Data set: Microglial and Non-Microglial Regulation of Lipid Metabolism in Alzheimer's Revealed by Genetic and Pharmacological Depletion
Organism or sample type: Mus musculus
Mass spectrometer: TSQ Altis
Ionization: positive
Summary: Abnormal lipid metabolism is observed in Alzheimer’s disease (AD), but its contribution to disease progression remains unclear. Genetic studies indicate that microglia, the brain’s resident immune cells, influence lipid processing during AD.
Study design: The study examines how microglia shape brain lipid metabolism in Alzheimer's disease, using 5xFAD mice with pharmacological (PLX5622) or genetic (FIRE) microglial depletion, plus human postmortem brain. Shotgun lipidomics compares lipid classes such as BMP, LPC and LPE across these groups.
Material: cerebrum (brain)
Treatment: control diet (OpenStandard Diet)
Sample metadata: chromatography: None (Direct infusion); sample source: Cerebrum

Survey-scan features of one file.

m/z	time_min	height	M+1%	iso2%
913.2	0.77	2.1e5	-	-
886.0	0.78	3.3e5	-	-
988.6	0.78	3.0e5	-	-
858.1	0.78	2.6e5	-	-
732.3	0.78	2.4e5	-	-
562.4	0.78	2.3e5	-	-
880.2	0.78	2.2e5	-	-
971.3	0.78	2.1e5	-	-
978.3	0.78	2.1e5	-	-
823.8	0.80	3.8e5	-	-
553.4	0.80	2.8e5	-	-
901.2	0.80	2.7e5	-	-
936.9	0.80	2.6e5	-	-
651.2	0.80	2.3e5	-	-
979.3	0.80	2.3e5	-	-
505.3	0.82	7.9e5	32	-
583.4	0.82	5.5e5	-	-
995.3	0.82	5.1e5	-	-
748.8	0.82	4.5e5	-	-
994.3	0.82	4.4e5	-	-
727.1	0.82	3.2e5	-	-
688.7	0.82	2.6e5	-	-
980.4	0.82	2.5e5	-	-
991.2	0.82	2.4e5	-	-
874.9	0.82	2.4e5	-	-
904.9	0.82	2.4e5	-	-
747.0	0.83	3.9e5	-	-
657.6	0.83	3.9e5	-	-
911.7	0.83	3.5e5	-	-
581.4	0.83	3.3e5	-	-
906.8	0.83	2.8e5	-	-
967.2	0.83	2.7e5	-	-
927.2	0.83	2.7e5	92	-
911.0	0.83	2.6e5	-	-
972.5	0.83	2.5e5	-	-
895.2	0.83	2.2e5	-	-
827.2	0.83	2.2e5	-	-
992.8	0.83	2.1e5	-	-
885.7	0.85	8.4e5	-	-
749.7	0.85	8.1e5	-	-
